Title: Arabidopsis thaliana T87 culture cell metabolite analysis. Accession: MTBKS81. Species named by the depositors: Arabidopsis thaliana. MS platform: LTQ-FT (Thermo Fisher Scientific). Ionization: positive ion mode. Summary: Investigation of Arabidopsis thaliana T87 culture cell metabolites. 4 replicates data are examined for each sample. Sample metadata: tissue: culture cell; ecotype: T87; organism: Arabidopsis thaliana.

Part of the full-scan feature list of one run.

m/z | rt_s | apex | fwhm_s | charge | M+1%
1223.074 | 1543 | 1.6e4 | 5 | - | -
1467.293 | 1544 | 3.9e4 | 11 | - | -
1467.091 | 1544 | 2.4e4 | 6 | - | -
784.246 | 1544 | 2.1e4 | 7 | - | -
1175.115 | 1544 | 1.3e4 | 5 | - | -
769.269 | 1545 | 1.8e4 | 15 | - | -
1174.971 | 1545 | 1.2e4 | 6 | - | -
294.267 | 1545 | 8.5e3 | 10 | - | -
1174.544 | 1546 | 2.2e4 | 12 | - | -
1077.392 | 1546 | 2.1e4 | 10 | - | -
271.188 | 1546 | 9.9e3 | 23 | - | -
1204.203 | 1547 | 2.0e4 | 7 | - | -
295.267 | 1547 | 1.6e4 | 6 | - | -
930.749 | 1548 | 3.4e4 | 8 | - | -
252.217 | 1548 | 2.8e4 | 29 | - | -
975.210 | 1548 | 2.3e4 | 6 | - | -
1174.827 | 1548 | 1.7e4 | 12 | - | -
609.218 | 1548 | 1.5e4 | 8 | - | -
1203.907 | 1548 | 1.3e4 | 8 | - | -
890.364 | 1549 | 3.6e4 | 9 | - | -
1099.505 | 1549 | 2.9e4 | 18 | - | -
1023.622 | 1549 | 1.5e4 | 7 | - | -
1256.725 | 1550 | 3.1e4 | 5 | - | -
1137.244 | 1550 | 2.9e4 | 8 | - | -
1099.630 | 1550 | 2.7e4 | 6 | - | -
819.057 | 1550 | 2.1e4 | 6 | - | -
626.245 | 1550 | 1.4e4 | 10 | - | -
1256.866 | 1550 | 2.5e4 | 12 | - | -
975.018 | 1550 | 2.3e4 | 11 | - | -
1073.210 | 1550 | 1.6e4 | 6 | - | -
734.302 | 1550 | 8.7e3 | 8 | - | -
930.611 | 1551 | 3.0e4 | 8 | - | -
1023.569 | 1551 | 3.0e4 | 15 | - | -
1099.256 | 1552 | 3.6e4 | 9 | - | -
1256.579 | 1552 | 3.4e4 | 11 | - | -
781.330 | 1552 | 2.9e4 | 7 | 1 | 68
1137.296 | 1552 | 1.9e4 | 6 | - | -
1256.436 | 1553 | 3.3e4 | 12 | - | -
1256.149 | 1553 | 3.2e4 | 18 | - | -
977.113 | 1554 | 2.5e4 | 7 | - | -
974.875 | 1554 | 2.2e4 | 9 | - | -
223.484 | 1554 | 1.2e4 | 11 | - | -
1256.292 | 1555 | 3.2e4 | 9 | - | -
1364.428 | 1555 | 2.1e4 | 6 | - | -
1256.006 | 1556 | 2.3e4 | 16 | 1 | 76
748.282 | 1556 | 1.5e4 | 6 | - | -
1307.899 | 1557 | 3.9e4 | 5 | - | -
1162.351 | 1557 | 2.4e4 | 8 | - | -
1493.596 | 1557 | 2.3e4 | 9 | - | -
1164.132 | 1557 | 2.0e4 | 6 | - | -
1099.131 | 1557 | 2.0e4 | 13 | - | -
951.108 | 1557 | 1.9e4 | 8 | - | -
1161.908 | 1557 | 1.8e4 | 6 | 3 | 262
1162.019 | 1558 | 3.5e4 | 4 | - | -
1494.028 | 1558 | 2.9e4 | 9 | - | -
1494.171 | 1558 | 2.7e4 | 11 | - | -
1023.621 | 1558 | 2.6e4 | 7 | - | -
1162.132 | 1558 | 2.5e4 | 7 | - | -
1494.459 | 1558 | 2.3e4 | 7 | - | -
1309.399 | 1558 | 1.6e4 | 6 | - | -
1164.240 | 1558 | 9.3e3 | 5 | - | -
1494.314 | 1559 | 3.6e4 | 6 | - | -
1493.881 | 1559 | 2.6e4 | 9 | - | -
1162.462 | 1559 | 2.5e4 | 9 | - | -
1026.528 | 1559 | 2.5e4 | 6 | - | -
295.267 | 1559 | 1.7e4 | 20 | - | -
1099.756 | 1559 | 1.6e4 | 20 | - | -
1023.523 | 1559 | 1.4e4 | 17 | - | -
1308.025 | 1560 | 1.7e4 | 6 | - | -
1046.120 | 1561 | 3.4e4 | 5 | - | -
1046.319 | 1561 | 1.9e4 | 6 | - | -
1050.945 | 1561 | 1.5e4 | 7 | - | -
960.385 | 1562 | 7.6e3 | 6 | - | -
295.263 | 1562 | 4.3e3 | 7 | - | -
1351.364 | 1562 | 1.8e4 | 4 | - | -
490.229 | 1563 | 2.2e4 | 8 | - | -
1255.864 | 1563 | 1.6e4 | 21 | - | -
552.209 | 1563 | 1.5e4 | 5 | - | -
977.450 | 1563 | 1.3e4 | 6 | - | -
1182.066 | 1564 | 3.4e4 | 19 | - | -
1351.077 | 1564 | 2.3e4 | 9 | - | -
271.188 | 1564 | 9.5e3 | 10 | - | -
249.206 | 1565 | 3.6e4 | 33 | - | -
266.232 | 1565 | 2.6e4 | 23 | - | -
1181.815 | 1565 | 2.4e4 | 5 | - | -
624.230 | 1565 | 2.0e4 | 6 | - | -
589.192 | 1565 | 1.2e4 | 5 | - | -
734.303 | 1566 | 1.4e4 | 6 | - | -
1351.223 | 1567 | 2.3e4 | 9 | - | -
1350.504 | 1567 | 1.4e4 | 11 | - | -
1350.934 | 1568 | 3.0e4 | 14 | - | -
1350.791 | 1568 | 2.2e4 | 17 | - | -
223.485 | 1568 | 1.4e4 | 9 | - | -
974.972 | 1569 | 3.2e4 | 11 | - | -
295.267 | 1570 | 2.4e4 | 8 | - | -
795.454 | 1571 | 3.4e4 | 5 | - | -
795.395 | 1572 | 4.0e4 | 8 | - | -
1182.192 | 1573 | 3.8e4 | 17 | - | -
813.605 | 1573 | 3.8e4 | 5 | - | -
813.660 | 1573 | 3.4e4 | 10 | - | -
